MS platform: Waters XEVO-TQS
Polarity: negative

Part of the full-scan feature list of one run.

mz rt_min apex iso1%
283.235 8.63 1.3e8 -
283.299 8.63 1.1e8 -
283.363 8.63 1.0e8 -
283.427 8.63 8.5e7 -
351.144 8.63 3.4e7 -
351.208 8.63 3.3e7 -
810.637 8.63 3.1e7 -
810.573 8.63 3.0e7 -
312.741 8.63 2.9e7 -
310.373 8.63 2.9e7 -
810.509 8.63 2.7e7 -
810.381 8.63 2.6e7 -
810.829 8.63 2.5e7 -
810.253 8.63 2.5e7 -
310.629 8.67 7.3e7 -
169.178 8.70 1.3e8 -
310.885 8.70 7.9e7 -
310.821 8.70 7.5e7 -
310.949 8.70 7.5e7 -
310.757 8.70 7.3e7 -
311.013 8.70 7.2e7 -
311.077 8.70 6.7e7 -
324.646 8.70 5.9e7 -
324.710 8.70 5.6e7 -
324.518 8.70 4.9e7 -
312.229 8.70 2.5e7 -
135.959 8.73 3.3e7 -
135.895 8.73 3.3e7 -
135.831 8.73 3.1e7 -
135.767 8.73 2.8e7 -
135.639 8.73 2.8e7 -
135.703 8.73 2.7e7 -
338.919 8.77 4.1e7 -
338.791 8.77 3.9e7 -
448.752 8.77 3.9e7 -
312.485 8.77 2.7e7 -
169.306 8.80 8.1e7 -
310.693 8.80 7.3e7 -
310.565 8.80 6.6e7 -
338.983 8.80 3.8e7 -
339.047 8.80 3.8e7 -
339.175 8.80 3.4e7 -
338.727 8.80 3.4e7 -
338.599 8.80 2.9e7 -
168.345 8.84 1.3e8 -
325.030 8.84 7.6e7 -
325.094 8.84 7.5e7 -
324.902 8.84 7.3e7 -
324.966 8.84 7.1e7 -
324.838 8.84 7.0e7 -
325.158 8.84 6.9e7 -
324.774 8.84 6.4e7 -
325.222 8.84 6.3e7 -
324.582 8.84 5.6e7 -
325.286 8.84 5.5e7 -
582.715 8.84 4.9e7 -
582.523 8.84 4.6e7 -
582.779 8.84 4.5e7 -
582.459 8.84 4.4e7 -
582.587 8.84 4.3e7 -
582.651 8.84 4.2e7 -
582.907 8.84 4.2e7 -
582.843 8.84 4.2e7 -
449.072 8.84 4.1e7 -
325.350 8.84 4.0e7 -
338.855 8.84 3.9e7 -
448.880 8.84 3.8e7 -
582.971 8.84 3.7e7 -
339.111 8.84 3.7e7 -
449.200 8.84 3.6e7 -
338.663 8.84 3.5e7 -
449.136 8.84 3.5e7 -
311.333 8.84 3.4e7 -
449.264 8.84 3.4e7 -
449.328 8.84 3.4e7 -
325.414 8.84 3.4e7 -
339.303 8.84 3.1e7 -
168.281 8.87 9.7e7 -
310.501 8.87 6.3e7 -
311.141 8.87 5.9e7 -
212.701 8.87 5.5e7 -
490.867 8.87 5.4e7 -
448.816 8.87 4.1e7 -
448.944 8.87 3.7e7 -
339.239 8.87 3.5e7 -
311.205 8.90 4.8e7 -
311.269 8.90 4.5e7 -
490.675 8.90 4.5e7 -
212.509 8.90 4.4e7 -
491.635 8.90 2.8e7 -
491.571 8.90 2.6e7 -
448.624 8.94 3.1e7 -
136.023 8.94 2.9e7 -
136.087 8.94 2.6e7 -
338.535 8.94 2.6e7 -
448.688 8.97 3.9e7 -
324.454 8.97 3.0e7 -
169.242 9.01 1.3e8 -
491.315 9.01 5.6e7 -
491.443 9.01 4.4e7 -
824.078 9.01 4.1e7 -
491.507 9.01 3.1e7 -
800.268 9.01 2.6e7 -
800.140 9.01 2.6e7 -
212.957 9.04 5.2e7 -
824.270 9.04 4.0e7 -
824.206 9.04 3.6e7 -
824.142 9.04 3.6e7 -
824.014 9.04 3.5e7 -
823.886 9.04 3.5e7 -
823.950 9.04 3.5e7 -
824.334 9.04 3.0e7 -
823.822 9.04 3.0e7 -
823.758 9.04 2.8e7 -
800.076 9.04 2.8e7 -
490.547 9.04 2.8e7 -
799.948 9.04 2.7e7 -
799.884 9.04 2.6e7 -
824.462 9.04 2.6e7 -
824.398 9.04 2.6e7 -
800.012 9.04 2.6e7 -
824.910 9.04 2.5e7 -
800.396 9.04 2.5e7 -
850.000 9.07 1.2e8 -
826.062 9.07 9.7e7 -
826.190 9.07 9.4e7 -
825.870 9.07 7.9e7 -
827.534 9.07 2.9e7 -
849.872 9.11 1.2e8 -
849.936 9.11 1.2e8 -
849.808 9.11 1.1e8 -
826.126 9.11 9.2e7 -
825.998 9.11 9.0e7 -
849.744 9.11 8.9e7 -
826.254 9.11 8.8e7 -
825.934 9.11 8.7e7 -
826.318 9.11 8.3e7 -
826.382 9.11 7.4e7 -
825.806 9.11 7.0e7 -
826.446 9.11 6.4e7 -
825.742 9.11 5.9e7 -
827.150 9.11 5.5e7 -
827.022 9.11 5.4e7 -
827.086 9.11 5.4e7 -
826.958 9.11 5.4e7 -
826.894 9.11 5.2e7 -
826.510 9.11 5.0e7 -
826.830 9.11 4.9e7 -
826.766 9.11 4.8e7 -
826.702 9.11 4.7e7 -
825.678 9.11 4.6e7 -
582.779 9.11 4.5e7 -
827.214 9.11 4.5e7 -
582.715 9.11 4.4e7 -
582.523 9.11 4.4e7 -
827.278 9.11 4.3e7 -
582.587 9.11 4.3e7 -
826.638 9.11 4.2e7 -
826.574 9.11 4.2e7 -
828.110 9.11 4.2e7 -
582.651 9.11 4.0e7 -
827.982 9.11 3.9e7 -
828.046 9.11 3.8e7 -
827.342 9.11 3.7e7 -
582.395 9.11 3.7e7 -
828.238 9.11 3.6e7 -
827.790 9.11 3.5e7 -
825.614 9.11 3.5e7 -
827.918 9.11 3.5e7 -
827.406 9.11 3.3e7 -
827.854 9.11 3.3e7 -
828.302 9.11 3.3e7 -
828.366 9.11 3.1e7 -
169.370 9.11 3.0e7 -
827.726 9.11 2.9e7 -
827.662 9.11 2.8e7 -
827.470 9.11 2.8e7 -
828.430 9.11 2.7e7 -
828.494 9.11 2.5e7 -
802.252 9.14 1.3e8 -
802.188 9.14 1.3e8 -
802.124 9.14 1.3e8 -
802.060 9.14 1.3e8 -
801.996 9.14 1.3e8 -
801.932 9.14 1.3e8 -
802.316 9.14 1.3e8 -
802.380 9.14 1.3e8 -
801.868 9.14 1.3e8 -
801.804 9.14 1.3e8 -
802.444 9.14 1.3e8 -
801.740 9.14 1.1e8 -
803.020 9.14 1.1e8 -
802.892 9.14 1.1e8 -
802.508 9.14 1.0e8 -
802.956 9.14 9.7e7 -
802.828 9.14 9.3e7 -
803.212 9.14 9.1e7 -
803.084 9.14 9.1e7 -
802.572 9.14 8.9e7 -
802.764 9.14 8.9e7 -
